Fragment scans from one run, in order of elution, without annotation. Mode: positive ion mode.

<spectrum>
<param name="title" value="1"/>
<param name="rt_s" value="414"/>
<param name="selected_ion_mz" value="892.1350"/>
<mz>99.0759 101.0900 115.0700 117.0861 157.1194 159.1340 175.1297 186.1222 215.1437 233.1734 244.1642 273.1863 302.2059 302.7096 331.2271 360.2500 389.2640 447.2949 505.3328 563.3771 621.4254 679.4587 737.5030 738.5085 795.5480 853.5812 888.0982 888.6010</mz>
<h>40 54 16 74 40 24 75 64 58 45 70 100 50 25 44 29 33 41 40 53 50 45 39 17 38 29 22 32</h>
</spectrum>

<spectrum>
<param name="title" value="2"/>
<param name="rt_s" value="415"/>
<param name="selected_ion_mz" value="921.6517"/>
<mz>101.0907 117.0850 159.1343 175.1307 186.1189 215.1458 217.1818 233.1755 236.1666 244.1683 273.1881 291.2209 302.2101 331.2271 360.2470 447.2895 447.8163 505.3427 563.3807 679.4666 737.5012 795.5370 891.6302 917.6360 918.1322 918.6360 919.1271 919.7060</mz>
<h>54 56 59 70 36 29 32 33 32 78 38 33 48 25 38 36 27 51 32 30 38 31 32 42 46 47 33 100</h>
</spectrum>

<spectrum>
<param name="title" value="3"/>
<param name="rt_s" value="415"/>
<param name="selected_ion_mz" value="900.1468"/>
<mz>101.0931 117.0840 157.1009 157.1136 159.1364 175.1306 186.1224 206.1346 215.1448 217.1813 233.1765 236.1660 244.1647 255.2300 283.2649 383.3615 445.2692 447.2921 505.3327 563.3789 621.4175 679.4539 737.5098 738.5048 795.5432 853.5925 896.1183 900.1448</mz>
<h>41 33 29 42 70 28 47 32 27 48 33 21 38 32 23 21 22 22 24 27 32 28 51 48 23 26 27 100</h>
</spectrum>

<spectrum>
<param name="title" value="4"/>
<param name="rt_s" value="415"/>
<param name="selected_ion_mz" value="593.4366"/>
<mz>81.0236 99.0749 108.0791 115.0690 117.0862 133.0813 137.1034 157.1166 166.1237 175.1310 176.7980 186.1227 195.1443 195.7949 196.1398 215.1467 224.1673 233.1688 302.2051 309.3273 327.3312 389.2655 398.2737 447.2924 485.3414 563.3711 577.5230 590.3787</mz>
<h>28 28 100 31 43 15 88 24 37 99 16 33 31 17 21 35 14 24 15 16 20 21 27 43 14 16 18 13</h>
</spectrum>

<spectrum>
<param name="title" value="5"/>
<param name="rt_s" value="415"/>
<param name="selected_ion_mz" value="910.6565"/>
<mz>81.0273 87.0377 101.0896 108.0811 115.0710 117.0868 137.1047 159.1353 166.1246 175.1313 195.1451 207.1421 217.1786 233.1722 262.1956 291.2152 320.2327 378.2760 378.7810 407.2986 906.9130 907.5821 907.6433 907.9216 908.2617 908.5963 908.6505 909.0974</mz>
<h>12 16 13 22 13 14 15 34 20 100 12 13 32 35 16 17 17 16 18 15 13 18 40 26 19 30 17 22</h>
</spectrum>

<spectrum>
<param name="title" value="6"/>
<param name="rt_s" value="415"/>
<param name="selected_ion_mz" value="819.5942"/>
<mz>101.0921 115.0680 117.0854 133.0845 137.1026 157.1194 159.1366 172.0812 175.1309 178.1347 187.1429 191.1731 209.1572 291.2136 351.2251 463.3304 496.3566 525.8420 590.3413 663.4531 736.1326 765.1990 815.5661 815.6169 816.0631 816.6208 817.6454 819.5920</mz>
<h>6 8 6 5 6 6 4 3 12 4 5 4 4 5 4 4 5 5 4 4 4 4 5 16 4 13 25 100</h>
</spectrum>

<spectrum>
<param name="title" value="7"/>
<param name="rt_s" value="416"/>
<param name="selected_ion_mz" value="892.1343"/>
<mz>99.0744 101.0900 115.0708 117.0869 157.1016 157.1186 159.1342 175.1288 186.1211 215.1436 233.1745 244.1636 273.1850 291.2162 302.2061 331.2256 331.7328 360.2434 360.7484 389.2575 447.2952 505.3369 563.3763 621.4199 679.4592 737.5011 795.5486 853.5831</mz>
<h>24 50 31 75 26 46 45 84 68 85 48 91 93 22 100 49 26 34 24 35 40 50 38 39 46 43 25 25</h>
</spectrum>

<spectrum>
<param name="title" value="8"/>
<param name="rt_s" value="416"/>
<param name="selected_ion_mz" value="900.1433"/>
<mz>87.0418 99.0760 101.0922 117.0858 133.0815 155.1010 159.1331 175.1300 186.1210 207.1421 217.1755 244.1605 255.2316 273.1902 349.2598 355.2716 447.2941 505.3311 563.3675 679.4592 737.5017 795.5369 854.5864 895.6205 896.1152 897.6487 898.1619 900.1411</mz>
<h>14 14 32 45 27 18 35 45 32 15 69 23 19 23 16 15 40 14 19 23 16 31 13 13 33 17 13 100</h>
</spectrum>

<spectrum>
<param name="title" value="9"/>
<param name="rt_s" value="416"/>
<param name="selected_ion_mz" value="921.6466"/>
<mz>99.0737 101.0900 117.0853 157.1170 159.1341 175.1312 186.1217 206.1357 215.1441 217.1688 244.1640 273.1862 291.2166 299.7238 302.2066 331.2293 360.2446 447.3017 505.3438 563.3737 679.4629 680.4687 737.5020 795.5449 892.1376 917.6281 918.1249 919.6965</mz>
<h>17 25 45 32 62 47 22 28 24 17 39 28 18 19 40 24 27 25 24 23 29 18 31 27 30 26 28 100</h>
</spectrum>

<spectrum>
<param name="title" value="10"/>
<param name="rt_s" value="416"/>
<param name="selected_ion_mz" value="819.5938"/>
<mz>99.0749 115.0708 117.0855 159.1275 174.0686 194.1136 215.1456 233.1697 255.2217 262.1981 349.2589 351.7235 385.3795 399.4275 420.0324 423.3611 487.3402 496.3249 614.3965 661.4466 679.4388 774.5048 815.6278 815.8937 816.6380 817.5732 817.6354 819.5950</mz>
<h>11 8 13 6 8 6 6 10 6 7 10 6 6 6 6 5 5 6 6 6 8 6 24 5 20 11 15 100</h>
</spectrum>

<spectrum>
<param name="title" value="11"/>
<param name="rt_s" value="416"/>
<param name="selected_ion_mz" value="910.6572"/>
<mz>89.0503 99.0744 101.0895 115.0722 117.0876 118.0911 146.1090 157.1180 159.1337 166.1249 175.1281 195.1459 204.1498 217.1758 233.1733 262.1961 291.2143 291.7170 320.2363 323.2315 349.2538 378.2853 541.3994 907.6125 907.9187 908.2672 908.6196 909.1113</mz>
<h>12 21 23 26 36 16 24 22 58 22 48 16 19 27 100 26 30 22 33 13 22 14 14 20 41 23 39 24</h>
</spectrum>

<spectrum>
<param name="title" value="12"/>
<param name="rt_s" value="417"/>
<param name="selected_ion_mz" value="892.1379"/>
<mz>99.0746 101.0898 115.0704 117.0859 157.1009 157.1174 159.1341 175.1296 186.1204 215.1436 233.1717 244.1642 264.1830 273.1848 302.2075 302.7058 331.2281 360.2508 389.2659 418.2912 447.2935 505.3351 563.3799 621.4163 679.4580 737.5043 795.5417 853.5886</mz>
<h>40 35 33 68 33 41 36 83 100 84 54 92 22 100 86 23 42 26 52 26 56 51 47 67 44 41 49 32</h>
</spectrum>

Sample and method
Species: Homo sapiens
Mass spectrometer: maXis
Clinical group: healthy
Material: skin
Title: DrugMetabolism
MassIVE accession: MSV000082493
